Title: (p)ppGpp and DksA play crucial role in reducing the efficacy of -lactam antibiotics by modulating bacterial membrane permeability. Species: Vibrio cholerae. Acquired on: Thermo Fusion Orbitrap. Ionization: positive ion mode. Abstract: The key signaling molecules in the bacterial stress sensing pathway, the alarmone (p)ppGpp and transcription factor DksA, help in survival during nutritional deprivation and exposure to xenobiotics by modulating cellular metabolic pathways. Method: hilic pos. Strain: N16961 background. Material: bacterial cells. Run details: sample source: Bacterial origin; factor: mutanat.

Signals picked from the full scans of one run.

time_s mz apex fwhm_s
296 888.238 2.0e4 14
296 850.282 1.6e4 12
296 223.094 1.3e4 20
296 182.118 1.2e4 23
296 284.054 9.2e3 11
296 621.141 8.6e3 11
296 269.161 8.1e3 36
296 284.380 7.4e3 12
296 304.089 7.2e3 12
296 328.136 6.9e3 14
296 480.309 6.2e3 23
296 358.099 6.1e3 14
296 689.494 5.4e3 30
298 227.043 4.7e4 7
298 344.037 3.8e4 23
298 156.052 1.6e4 20
298 645.100 1.4e4 16
298 175.090 1.3e4 7
298 756.013 1.2e4 16
298 382.067 1.0e4 20
298 282.067 9.9e3 16
298 102.066 5.7e3 11
298 307.078 5.2e3 14
300 380.014 5.6e4 23
300 397.985 5.6e4 23
300 362.009 1.7e4 21
300 830.939 1.3e4 16
300 884.903 9.2e3 16
300 202.144 8.4e3 20
300 297.181 6.1e3 11
300 433.952 5.2e3 11
301 433.943 6.7e4 25
301 435.941 4.0e4 25
301 198.087 3.6e4 11
301 545.850 3.5e4 13
301 543.853 3.0e4 11
301 203.139 2.7e4 7
301 527.879 2.5e4 11
301 529.876 2.4e4 13
301 469.920 2.2e4 18
301 417.969 2.0e4 23
301 547.847 1.7e4 9
301 471.917 1.7e4 34
301 619.782 1.6e4 13
301 460.962 1.6e4 23
301 603.808 1.6e4 11
301 610.184 1.3e4 235
301 531.873 1.3e4 14
301 738.528 1.3e4 21
301 453.946 1.3e4 23
301 716.523 1.2e4 48
301 621.780 1.2e4 13
301 581.101 1.1e4 7
301 507.876 1.1e4 20
301 455.943 1.0e4 30
301 419.967 9.3e3 25
301 695.712 9.1e3 11
301 900.877 7.4e3 18
301 286.176 7.4e3 13
301 751.674 7.0e3 7
301 525.281 6.9e3 11
301 131.082 6.2e3 11
303 479.187 6.3e4 9
303 265.155 3.6e4 14
303 517.143 2.7e4 9
303 333.986 2.3e4 13
303 146.118 1.9e4 14
303 617.785 1.1e4 13
303 601.811 1.1e4 11
303 677.741 1.0e4 14
303 693.715 1.0e4 16
303 605.806 1.0e4 13
303 679.739 8.1e3 13
303 511.905 7.1e3 7
305 375.262 4.5e4 7
305 363.187 1.9e4 9
305 409.916 1.8e4 9
305 318.012 1.6e4 9
305 407.918 1.6e4 11
305 354.285 1.2e4 294
305 391.945 9.8e3 9
305 483.848 9.4e3 9
305 178.035 9.4e3 273
305 616.447 7.8e3 7
305 192.175 7.7e3 106
307 242.284 2.3e4 92
307 150.077 1.3e4 9
307 452.608 1.3e4 12
307 167.082 1.3e4 7
307 81.053 1.1e4 202
307 481.851 9.3e3 7
307 452.322 8.9e3 55
307 122.096 8.8e3 11
307 323.299 6.3e3 55
307 836.646 6.2e3 9
309 167.118 1.9e4 9
309 100.112 1.7e4 9
309 118.070 1.3e4 5
309 363.710 8.8e3 51
309 280.163 7.3e3 271
309 604.468 5.9e3 9
309 838.643 5.9e3 21
309 127.123 5.3e3 16
310 94.065 2.6e4 361
310 472.577 1.9e4 11
310 205.118 1.6e4 9
310 454.605 1.4e4 14
310 361.712 9.0e3 50
310 372.658 7.3e3 43
310 796.785 6.9e3 9
310 172.851 6.8e3 9
310 346.197 6.7e3 25
310 427.378 6.3e3 35
310 359.984 5.5e3 46
310 511.575 5.4e3 9
312 118.071 3.0e4 12
312 472.350 3.0e4 9
312 118.100 2.1e4 12
312 414.618 1.6e4 50
312 118.123 1.2e4 14
312 300.192 9.4e3 18
312 134.118 7.6e3 9
312 474.574 7.4e3 44
312 632.421 5.1e3 9
314 260.161 2.1e4 11
314 118.160 2.1e4 7
314 235.202 1.5e4 7
314 118.073 1.4e4 9
314 109.076 9.5e3 126
314 118.165 9.2e3 7
314 157.039 9.2e3 9
314 246.145 8.1e3 12
314 118.008 7.6e3 9
316 186.160 3.9e4 9
316 481.400 2.4e4 7
316 117.746 2.1e4 7
316 118.428 2.0e4 7
316 225.970 1.6e4 14
316 222.941 8.5e3 9
316 283.929 7.9e3 18
316 301.900 7.2e3 12
316 177.135 6.5e3 11
316 752.589 6.0e3 7
316 115.050 5.5e3 25
316 329.173 5.3e3 19
317 569.020 6.7e4 7
317 269.040 6.3e4 9
317 102.037 6.2e4 14
317 118.102 5.4e4 11
317 380.928 5.1e4 9
317 606.976 4.6e4 7
317 398.900 4.6e4 9
317 470.835 4.3e4 9
317 472.832 4.3e4 9
317 454.861 4.2e4 7
317 104.053 3.8e4 14
317 546.765 3.5e4 9
317 456.858 2.9e4 9
317 98.984 2.9e4 7
317 591.002 2.8e4 7
317 173.021 2.7e4 7
317 530.791 2.7e4 9
317 382.926 2.6e4 9
317 118.098 2.3e4 12
317 544.767 2.2e4 9
317 548.762 2.0e4 7
317 604.723 1.7e4 7
317 620.697 1.7e4 9
317 532.788 1.7e4 7
317 528.793 1.7e4 9
317 678.656 1.4e4 9
317 177.136 1.3e4 9
317 423.921 1.3e4 7
317 137.133 1.1e4 140
317 219.134 1.1e4 16
317 474.829 1.1e4 7
317 602.726 1.1e4 7
317 320.288 1.0e4 159
317 696.627 1.0e4 9
317 438.887 9.9e3 7
317 754.586 9.7e3 7
317 102.055 8.7e3 19
317 458.856 6.4e3 7
317 819.711 5.9e3 16
317 209.996 5.9e3 11
319 148.043 4.8e4 12
319 299.903 1.3e4 16
319 120.048 1.2e4 14
319 512.819 9.4e3 7
319 622.695 9.2e3 9
319 676.659 7.5e3 7
319 313.114 7.3e3 9
319 497.854 6.7e3 7
321 152.107 8.3e3 11
321 125.107 6.3e3 108
323 162.076 4.9e4 12
323 134.081 1.3e4 9
323 287.780 1.1e4 53
323 156.984 8.7e3 62
323 374.656 7.7e3 11
